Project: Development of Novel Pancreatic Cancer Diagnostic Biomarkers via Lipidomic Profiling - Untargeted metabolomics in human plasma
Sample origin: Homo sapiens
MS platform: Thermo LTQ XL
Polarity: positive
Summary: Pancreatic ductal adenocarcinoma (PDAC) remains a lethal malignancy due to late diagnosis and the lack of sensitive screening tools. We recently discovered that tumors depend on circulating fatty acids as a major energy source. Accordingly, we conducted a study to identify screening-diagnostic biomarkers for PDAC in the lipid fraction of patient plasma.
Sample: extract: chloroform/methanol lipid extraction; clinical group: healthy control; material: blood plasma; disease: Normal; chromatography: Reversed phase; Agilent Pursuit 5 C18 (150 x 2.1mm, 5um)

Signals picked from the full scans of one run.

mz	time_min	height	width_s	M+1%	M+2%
280.161	0.06	4.5e5	3	-	-
199.168	0.35	4.6e5	17	-	-
185.116	0.35	4.4e5	16	-	-
191.022	0.49	4.2e5	12	-	-
149.022	0.59	5.8e5	5	-	-
121.121	0.76	3.3e7	29	-	-
149.022	0.76	4.8e5	6	-	-
185.116	0.76	4.1e5	14	-	-
185.116	0.88	4.2e5	8	-	-
199.168	1.03	5.9e5	39	-	-
121.121	1.05	3.8e7	4	-	-
62.067	1.05	4.4e5	3	-	-
138.906	1.08	1.7e6	3	-	-
140.903	1.08	1.0e6	2	-	-
80.947	1.08	2.2e6	6	-	-
162.111	1.08	2.1e6	3	-	-
204.122	1.08	1.2e6	2	-	-
96.921	1.08	1.1e6	4	-	-
114.065	1.09	1.7e6	13	-	-
116.070	1.12	1.7e6	12	-	-
217.104	1.12	2.6e6	5	-	-
156.041	1.16	1.0e6	2	-	-
157.083	1.17	2.0e6	18	-	-
216.922	1.17	1.9e6	5	-	-
136.047	1.17	1.6e6	9	-	-
83.046	1.18	7.9e6	13	-	-
281.171	1.18	2.9e6	18	-	-
115.036	1.18	1.1e6	7	-	-
90.976	1.19	4.3e6	11	-	-
140.067	1.19	2.3e6	9	-	-
118.086	1.20	3.5e6	16	-	-
203.051	1.20	7.8e6	12	-	-
158.963	1.20	3.6e6	10	-	-
301.140	1.20	2.7e6	18	-	-
219.025	1.21	3.1e6	12	-	-
226.950	1.22	3.2e6	9	-	-
242.924	1.22	1.5e6	7	-	-
106.950	1.22	1.3e6	8	-	-
132.101	1.32	7.8e6	17	-	-
166.085	1.32	3.0e6	11	-	-
245.135	1.35	2.4e6	2	-	-
414.214	1.36	1.1e6	9	-	-
145.016	1.38	1.9e6	13	-	-
205.074	1.40	1.9e6	88	-	-
229.140	1.49	4.3e6	4	-	-
207.158	1.49	4.0e6	4	-	-
224.185	1.49	1.3e6	2	-	-
359.202	1.52	1.9e6	6	-	-
391.228	1.52	1.5e6	4	-	-
405.243	1.64	9.3e5	3	-	-
376.258	1.71	4.5e7	9	23	-
398.239	1.71	1.0e7	30	22	-
378.265	1.73	1.2e6	6	-	-
394.287	1.74	5.0e6	21	-	-
393.284	1.77	2.4e7	21	-	-
223.096	1.77	7.9e5	3	-	-
103.111	1.79	1.7e7	155	7	-
79.075	1.79	3.8e6	49	-	-
121.122	1.79	3.8e7	79	7	-
61.064	1.79	1.1e7	125	-	-
314.231	1.84	6.6e5	4	-	-
135.101	1.96	1.2e6	143	-	-
83.046	1.96	6.0e5	7	-	-
286.142	1.97	2.4e6	7	-	-
316.247	2.10	1.6e6	9	-	-
83.046	2.20	6.0e5	18	-	-
157.083	2.21	7.5e5	59	-	-
260.236	2.26	2.9e6	6	16	-
358.199	2.29	5.3e5	4	-	-
189.096	2.31	4.6e5	3	-	-
342.262	2.44	7.3e5	8	-	-
199.168	2.44	6.3e5	46	-	-
450.319	2.48	8.5e5	6	-	-
450.319	2.65	8.6e5	3	-	-
274.273	2.65	7.8e5	6	-	-
121.122	2.79	3.0e7	35	-	-
280.161	2.79	7.9e5	31	-	-
288.288	2.80	5.3e6	10	-	-
289.292	2.84	8.1e5	7	-	-
313.142	2.88	1.2e6	5	-	-
259.189	2.91	1.4e7	8	15	-
281.171	2.91	6.3e6	7	-	-
276.216	2.91	1.2e6	5	-	-
185.116	2.91	1.1e6	8	-	-
260.236	2.95	2.9e6	5	-	-
205.084	2.95	2.4e6	9	-	-
301.140	2.97	5.5e6	8	17	-
279.158	2.97	9.1e6	10	17	-
149.023	2.97	2.0e6	9	-	-
205.074	3.01	9.6e5	6	-	-
393.310	3.07	2.3e7	6	26	-
415.291	3.09	1.8e6	6	-	-
288.288	3.11	3.1e6	8	-	-
357.277	3.13	9.8e5	7	-	-
290.283	3.14	3.4e6	7	-	-
352.306	3.21	1.1e6	4	-	-
410.325	3.21	9.2e5	6	-	-
205.077	3.22	6.8e5	7	-	-
145.016	3.24	6.3e5	19	-	-
273.205	3.25	6.7e5	2	-	-
